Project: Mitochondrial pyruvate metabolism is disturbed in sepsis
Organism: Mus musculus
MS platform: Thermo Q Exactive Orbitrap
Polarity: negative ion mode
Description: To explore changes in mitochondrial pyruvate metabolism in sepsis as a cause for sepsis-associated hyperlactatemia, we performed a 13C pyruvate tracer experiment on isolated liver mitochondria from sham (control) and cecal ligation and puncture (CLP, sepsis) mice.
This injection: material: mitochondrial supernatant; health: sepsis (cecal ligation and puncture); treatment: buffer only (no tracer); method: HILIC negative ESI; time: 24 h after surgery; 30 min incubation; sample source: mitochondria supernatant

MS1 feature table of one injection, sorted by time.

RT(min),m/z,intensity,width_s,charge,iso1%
23.08,237.124,6.3e5,16,-,-
23.08,509.323,3.5e5,24,-,-
23.09,226.180,5.9e5,19,-,-
23.09,299.185,3.9e5,20,-,-
23.09,252.087,3.6e5,17,-,-
23.09,311.121,3.2e5,12,-,-
23.09,514.313,3.1e5,11,-,-
23.09,356.169,3.0e5,52,-,-
23.10,439.280,4.5e6,10,1,24
23.10,469.291,2.5e6,13,-,-
23.10,455.311,1.9e6,15,1,33
23.10,322.131,1.6e6,17,-,-
23.10,220.134,8.3e5,29,-,-
23.10,461.262,5.6e5,10,-,-
23.10,415.243,5.3e5,11,-,-
23.10,485.286,3.8e5,18,-,-
23.10,471.307,3.5e5,26,-,-
23.10,483.307,3.4e5,19,-,-
23.11,238.144,3.8e6,79,-,-
23.11,467.275,5.1e5,17,-,-
23.11,309.150,3.6e5,15,-,-
23.11,226.156,3.6e5,20,-,-
23.12,512.333,6.0e5,12,-,-
23.12,169.123,5.4e5,33,-,-
23.12,401.264,3.6e5,15,-,-
23.13,453.296,9.4e6,11,1,24
23.13,436.218,3.2e6,20,-,-
23.13,241.107,7.3e5,45,-,-
23.13,470.294,6.7e5,12,-,-
23.13,465.296,4.2e5,13,-,-
23.13,284.102,4.1e5,59,-,-
23.13,299.168,3.5e5,16,-,-
23.13,195.102,3.1e5,103,-,-
23.13,483.270,3.0e5,20,-,-
23.13,451.280,3.0e5,14,-,-
23.14,227.142,1.6e6,16,-,-
23.14,209.105,1.1e6,30,-,-
23.14,165.056,5.7e5,17,-,-
23.14,555.329,3.6e5,17,-,-
23.14,201.132,3.4e5,22,-,-
23.14,117.925,3.3e5,123,-,-
23.15,481.291,1.3e6,15,1,29
23.16,497.322,6.4e5,14,-,-
23.16,450.234,3.8e5,15,-,-
23.16,525.318,3.5e5,32,-,-
23.16,336.147,3.5e5,17,-,-
23.16,455.302,3.3e5,11,-,-
23.17,308.146,2.1e6,17,-,-
23.17,475.278,9.7e5,12,1,32
23.17,286.128,9.1e5,86,-,-
23.17,326.068,3.4e5,11,-,-
23.17,173.118,3.1e5,26,-,-
23.17,523.338,3.0e5,19,-,-
23.17,226.234,2.9e5,13,-,-
23.18,262.120,4.8e5,18,-,-
23.18,226.133,4.5e5,10,-,-
23.18,126.092,4.1e5,27,-,-
23.18,386.253,4.0e5,18,-,-
23.18,280.154,3.9e5,9,-,-
23.18,227.153,2.9e5,13,-,-
23.19,260.149,1.1e7,17,-,-
23.19,223.145,5.1e6,20,-,-
23.19,513.318,4.0e5,28,-,-
23.19,388.196,3.6e5,19,-,-
23.20,525.354,1.1e6,17,1,27
23.20,580.433,5.9e5,12,1,42
23.20,437.222,5.3e5,16,-,-
23.20,342.154,3.4e5,117,-,-
23.21,450.296,5.9e5,13,-,-
23.21,493.327,4.7e5,24,-,-
23.21,509.286,3.9e5,9,-,-
23.22,507.344,2.0e6,16,1,29
23.22,271.246,1.0e6,20,-,-
23.22,256.143,3.2e5,13,-,-
23.23,248.165,4.1e5,33,-,-
23.23,226.154,3.7e5,21,-,-
23.23,334.177,3.3e5,64,-,-
23.24,439.317,3.2e5,15,-,-
23.25,353.279,8.7e6,19,-,-
23.25,354.063,1.2e6,14,-,-
23.25,172.134,5.5e5,19,-,-
23.26,261.153,1.4e6,16,-,-
23.26,251.175,3.1e5,23,-,-
23.27,270.243,5.9e6,21,-,-
23.27,224.148,7.0e5,17,-,-
23.27,226.152,6.5e5,19,-,-
23.28,226.150,1.8e6,13,-,-
23.28,328.247,8.9e5,24,-,-
23.29,354.282,1.8e6,20,-,-
23.29,539.333,5.9e5,16,-,-
23.30,244.118,1.6e6,23,1,13
23.30,262.180,9.9e5,25,-,-
23.30,225.100,7.2e5,16,-,-
23.30,225.160,3.2e5,74,-,-
23.30,179.108,3.3e5,28,-,-
23.34,201.113,1.9e6,18,-,-
23.34,372.201,1.0e6,23,1,22
23.34,315.118,7.3e5,16,-,-
23.35,133.924,3.8e5,657,-,-
23.35,164.084,3.5e5,16,-,-
